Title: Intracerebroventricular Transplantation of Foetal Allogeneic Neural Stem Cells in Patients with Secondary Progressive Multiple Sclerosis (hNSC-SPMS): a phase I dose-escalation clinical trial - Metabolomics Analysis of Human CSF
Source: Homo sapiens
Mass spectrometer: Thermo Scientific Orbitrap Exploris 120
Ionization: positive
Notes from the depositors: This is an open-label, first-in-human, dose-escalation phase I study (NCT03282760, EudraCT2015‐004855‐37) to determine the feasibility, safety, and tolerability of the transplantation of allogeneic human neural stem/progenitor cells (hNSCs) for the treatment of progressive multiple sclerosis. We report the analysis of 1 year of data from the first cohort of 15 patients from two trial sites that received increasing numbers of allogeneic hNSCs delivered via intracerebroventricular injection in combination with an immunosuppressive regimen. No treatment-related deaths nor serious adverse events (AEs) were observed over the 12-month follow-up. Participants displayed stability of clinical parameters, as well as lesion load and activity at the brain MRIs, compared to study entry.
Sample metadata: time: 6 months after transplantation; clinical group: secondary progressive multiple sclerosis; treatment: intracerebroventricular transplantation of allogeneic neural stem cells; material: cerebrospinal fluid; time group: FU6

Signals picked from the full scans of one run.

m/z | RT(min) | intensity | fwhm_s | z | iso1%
451.3398 | 2.90 | 4.2e5 | 1 | - | -
727.1229 | 2.90 | 3.3e5 | 1 | - | -
723.1831 | 2.90 | 2.0e5 | 1 | - | -
729.1209 | 2.90 | 1.1e5 | 1 | - | -
228.9557 | 2.90 | 7.4e4 | 9 | - | -
140.0682 | 2.91 | 3.2e5 | 3 | - | -
431.9173 | 2.91 | 1.3e5 | 9 | - | -
67.0416 | 2.91 | 6.5e4 | 2 | - | -
112.0181 | 2.91 | 6.1e4 | 1 | - | -
80.9479 | 2.91 | 4.3e4 | 2 | - | -
668.1785 | 2.91 | 3.9e4 | 1 | - | -
804.8451 | 2.91 | 6.7e4 | 2 | - | -
872.8325 | 2.91 | 4.1e4 | 2 | - | -
174.0292 | 2.91 | 3.7e4 | 4 | - | -
216.9227 | 2.92 | 3.2e5 | 9 | - | -
770.8515 | 2.92 | 2.6e5 | 4 | 1 | 15
358.2438 | 2.92 | 1.6e5 | 2 | 2 | 46
352.8977 | 2.92 | 1.2e5 | 4 | - | -
488.8728 | 2.92 | 1.2e5 | 3 | - | -
556.8603 | 2.92 | 8.9e4 | 4 | - | -
736.8573 | 2.92 | 5.1e4 | 2 | - | -
378.7572 | 2.92 | 4.7e4 | 2 | 2 | 43
703.8675 | 2.92 | 4.2e4 | 4 | - | -
683.5435 | 2.92 | 3.4e5 | 2 | 1 | 44
421.2538 | 2.92 | 3.2e5 | 2 | 1 | 21
239.2369 | 2.92 | 1.5e5 | 2 | - | -
906.8266 | 2.92 | 1.2e5 | 4 | - | -
234.1319 | 2.92 | 1.2e5 | 3 | - | -
770.4375 | 2.92 | 7.1e4 | 2 | 1 | 52
333.2910 | 2.92 | 5.6e4 | 2 | - | -
188.0004 | 2.92 | 5.4e4 | 3 | - | -
489.2411 | 2.92 | 5.1e4 | 1 | - | -
113.0711 | 2.93 | 3.0e5 | 1 | - | -
124.0870 | 2.93 | 2.7e5 | 1 | - | -
254.6452 | 2.93 | 3.9e4 | 2 | - | -
651.1252 | 2.93 | 5.8e4 | 2 | - | -
730.1220 | 2.93 | 5.1e4 | 2 | - | -
828.8104 | 2.93 | 4.5e4 | 3 | - | -
913.1019 | 2.93 | 4.0e4 | 2 | 1 | 64
785.1467 | 2.94 | 5.6e5 | 1 | 1 | 63
727.1227 | 2.94 | 2.9e5 | 1 | 1 | 52
593.1584 | 2.94 | 1.3e5 | 5 | 1 | 57
447.0997 | 2.94 | 1.3e5 | 2 | 1 | 27
356.0690 | 2.94 | 9.7e4 | 2 | - | -
359.3156 | 2.94 | 4.8e4 | 5 | - | -
432.9182 | 2.94 | 4.2e4 | 8 | - | -
669.1562 | 2.94 | 2.8e5 | 2 | - | -
355.2819 | 2.94 | 2.7e5 | 1 | 1 | 21
635.1299 | 2.94 | 2.7e5 | 1 | 1 | 51
411.0938 | 2.94 | 2.1e5 | 19 | - | -
670.1567 | 2.94 | 2.1e5 | 1 | 1 | 51
299.0618 | 2.94 | 1.9e5 | 3 | - | -
732.2249 | 2.94 | 1.7e5 | 1 | - | -
917.1530 | 2.94 | 1.6e5 | 6 | 1 | 87
731.1312 | 2.94 | 1.5e5 | 1 | 1 | 72
721.1853 | 2.94 | 1.4e5 | 2 | 1 | 49
488.1092 | 2.94 | 1.4e5 | 10 | - | -
733.2256 | 2.94 | 1.4e5 | 1 | 1 | 66
248.0589 | 2.94 | 1.3e5 | 2 | - | -
322.0778 | 2.94 | 8.0e4 | 4 | - | -
840.1821 | 2.94 | 7.8e4 | 1 | - | -
281.0514 | 2.94 | 7.7e4 | 4 | - | -
725.1226 | 2.94 | 7.6e4 | 1 | 1 | 51
357.0670 | 2.94 | 6.2e4 | 3 | - | -
905.0800 | 2.94 | 6.2e4 | 1 | - | -
482.3139 | 2.94 | 5.7e4 | 1 | - | -
373.0807 | 2.94 | 5.3e4 | 2 | - | -
437.1936 | 2.94 | 4.9e4 | 3 | - | -
300.0612 | 2.94 | 4.7e4 | 3 | - | -
780.1913 | 2.94 | 4.5e4 | 1 | - | -
603.1036 | 2.94 | 4.0e4 | 2 | - | -
677.4814 | 2.94 | 3.9e4 | 3 | - | -
875.1779 | 2.95 | 8.3e4 | 6 | - | -
565.1231 | 2.95 | 3.6e4 | 4 | - | -
876.2673 | 2.95 | 2.4e5 | 3 | 1 | 79
582.2077 | 2.95 | 2.0e5 | 5 | 1 | 50
923.1943 | 2.95 | 1.1e5 | 3 | 1 | 77
118.1228 | 2.95 | 4.0e4 | 6 | - | -
359.0286 | 2.95 | 3.8e4 | 3 | - | -
877.1889 | 2.96 | 4.4e5 | 3 | 1 | 82
878.2855 | 2.96 | 3.0e5 | 4 | - | -
879.2850 | 2.96 | 2.8e5 | 4 | 1 | 82
308.0257 | 2.96 | 8.3e4 | 4 | - | -
598.1480 | 2.96 | 5.1e4 | 2 | - | -
863.1996 | 2.96 | 5.0e4 | 3 | - | -
382.0446 | 2.96 | 4.4e4 | 2 | - | -
113.0711 | 2.96 | 6.1e5 | 1 | - | -
83.0605 | 2.96 | 5.4e5 | 1 | - | -
124.0871 | 2.96 | 4.3e5 | 1 | - | -
128.1184 | 2.96 | 2.0e5 | 2 | - | -
87.0918 | 2.96 | 2.0e5 | 1 | - | -
110.0715 | 2.96 | 1.1e5 | 2 | - | -
101.0712 | 2.96 | 9.8e4 | 1 | - | -
914.1964 | 2.96 | 9.1e4 | 6 | 1 | 58
711.1277 | 2.96 | 7.6e4 | 1 | - | -
633.4555 | 2.96 | 6.2e4 | 4 | - | -
125.0711 | 2.96 | 6.1e4 | 4 | - | -
153.1134 | 2.96 | 5.8e4 | 2 | - | -
841.1829 | 2.96 | 5.8e4 | 2 | 1 | 62
383.2041 | 2.96 | 5.5e4 | 9 | - | -
489.1065 | 2.96 | 4.3e4 | 9 | - | -
101.1075 | 2.96 | 4.2e4 | 2 | - | -
247.1666 | 2.97 | 2.7e5 | 7 | - | -
69.0447 | 2.97 | 1.7e5 | 5 | - | -
376.3186 | 2.97 | 5.5e4 | 4 | - | -
105.9537 | 2.97 | 4.7e4 | 6 | - | -
628.5001 | 2.97 | 4.1e4 | 3 | - | -
112.1123 | 2.97 | 3.9e4 | 8 | - | -
864.2673 | 2.97 | 3.8e4 | 2 | - | -
403.2327 | 2.97 | 5.1e5 | 15 | - | -
871.1809 | 2.97 | 3.3e5 | 5 | 1 | 67
840.1579 | 2.97 | 1.2e5 | 2 | 1 | 73
88.1122 | 2.97 | 9.1e4 | 9 | - | -
667.1766 | 2.97 | 7.3e4 | 2 | - | -
438.2874 | 2.97 | 6.2e4 | 1 | - | -
329.1595 | 2.97 | 5.7e4 | 4 | - | -
619.0985 | 2.97 | 5.0e5 | 1 | 1 | 58
110.0202 | 2.97 | 4.6e5 | 21 | - | -
102.1279 | 2.97 | 2.5e5 | 22 | - | -
614.1429 | 2.97 | 2.3e5 | 2 | 1 | 53
89.5068 | 2.97 | 1.7e5 | 3 | - | -
98.5122 | 2.97 | 1.6e5 | 19 | - | -
182.9851 | 2.97 | 1.1e5 | 22 | - | -
123.9645 | 2.97 | 9.9e4 | 7 | - | -
913.1981 | 2.97 | 9.0e4 | 6 | - | -
597.1167 | 2.97 | 6.9e4 | 2 | 1 | 41
171.1492 | 2.97 | 6.0e4 | 20 | - | -
88.0758 | 2.97 | 5.6e4 | 13 | - | -
630.1931 | 2.97 | 4.0e4 | 6 | - | -
687.1665 | 2.98 | 1.5e5 | 1 | 1 | 61
121.9663 | 2.98 | 1.4e5 | 19 | - | -
111.0204 | 2.98 | 1.3e5 | 8 | - | -
589.4289 | 2.98 | 1.2e5 | 4 | 1 | 29
584.4736 | 2.98 | 7.9e4 | 3 | - | -
112.0181 | 2.98 | 6.2e4 | 7 | - | -
482.1538 | 2.98 | 5.7e4 | 6 | - | -
229.1410 | 2.98 | 5.5e4 | 19 | - | -
81.0529 | 2.98 | 4.1e4 | 2 | - | -
122.0966 | 2.98 | 3.6e4 | 8 | - | -
776.2323 | 2.98 | 7.5e4 | 4 | 1 | 69
781.1881 | 2.99 | 1.6e5 | 6 | - | -
912.1975 | 2.99 | 1.3e5 | 6 | - | -
174.1277 | 2.99 | 1.2e5 | 22 | - | -
783.1874 | 2.99 | 7.1e4 | 5 | - | -
357.0493 | 2.99 | 5.6e4 | 1 | - | -
110.5219 | 2.99 | 4.7e4 | 5 | - | -
536.1658 | 2.99 | 3.6e4 | 18 | - | -
170.0964 | 2.99 | 8.3e4 | 22 | - | -
103.9555 | 2.99 | 7.9e4 | 4 | - | -
147.9837 | 2.99 | 7.8e4 | 7 | - | -
100.1123 | 2.99 | 5.9e4 | 19 | - | -
745.1544 | 2.99 | 3.7e4 | 2 | - | -
429.0887 | 3.00 | 2.7e5 | 2 | 1 | 32
545.4028 | 3.00 | 2.5e5 | 3 | 1 | 32
480.1573 | 3.00 | 2.2e5 | 10 | - | -
447.0995 | 3.00 | 2.0e5 | 2 | 1 | 25
540.4475 | 3.00 | 1.4e5 | 2 | 1 | 32
778.2316 | 3.00 | 4.9e4 | 5 | 1 | 52
597.2020 | 3.00 | 4.2e4 | 2 | - | -
284.9101 | 3.00 | 4.1e4 | 6 | - | -
799.1623 | 3.00 | 3.7e5 | 3 | 1 | 68
731.1307 | 3.00 | 1.5e5 | 2 | 1 | 51
725.1228 | 3.00 | 1.4e5 | 2 | 1 | 62
794.2068 | 3.00 | 1.4e5 | 3 | - | -
795.2066 | 3.00 | 1.4e5 | 3 | 1 | 72
732.2246 | 3.00 | 1.3e5 | 2 | - | -
782.1888 | 3.00 | 1.1e5 | 6 | - | -
158.0964 | 3.00 | 9.8e4 | 7 | - | -
670.1564 | 3.00 | 8.7e4 | 3 | - | -
213.1418 | 3.00 | 6.4e4 | 15 | - | -
412.0932 | 3.00 | 5.2e4 | 13 | - | -
581.1139 | 3.00 | 5.0e4 | 5 | - | -
501.3764 | 3.01 | 4.6e5 | 4 | 1 | 30
496.4211 | 3.01 | 1.7e5 | 2 | 1 | 33
627.1194 | 3.01 | 8.2e4 | 5 | 1 | 54
154.9902 | 3.01 | 8.0e4 | 7 | - | -
576.1057 | 3.01 | 4.7e4 | 4 | - | -
248.1700 | 3.01 | 4.7e4 | 7 | - | -
141.9586 | 3.01 | 4.7e4 | 6 | - | -
406.9526 | 3.01 | 3.9e4 | 6 | - | -
608.8772 | 3.01 | 3.2e5 | 6 | 1 | 12
702.2141 | 3.01 | 2.2e5 | 11 | - | -
256.2635 | 3.01 | 1.0e5 | 2 | - | -
744.8523 | 3.01 | 1.0e5 | 6 | - | -
363.9298 | 3.01 | 8.3e4 | 8 | - | -
721.5078 | 3.01 | 8.2e4 | 2 | 1 | 33
184.9855 | 3.01 | 5.6e4 | 7 | - | -
474.9401 | 3.01 | 5.5e4 | 7 | - | -
364.9306 | 3.01 | 4.4e4 | 4 | - | -
540.8897 | 3.02 | 3.4e5 | 7 | - | -
472.9021 | 3.02 | 2.6e5 | 7 | - | -
130.1591 | 3.02 | 1.4e5 | 23 | - | -
338.3418 | 3.02 | 1.3e5 | 3 | 1 | 25
422.8821 | 3.02 | 4.9e4 | 8 | - | -
109.5218 | 3.02 | 4.5e4 | 6 | - | -
716.5521 | 3.02 | 4.0e4 | 1 | - | -
577.1027 | 3.02 | 3.9e4 | 3 | 1 | 51
784.1869 | 3.02 | 3.7e4 | 4 | - | -
619.0985 | 3.02 | 3.1e5 | 2 | 1 | 46
116.1435 | 3.02 | 4.6e4 | 10 | - | -
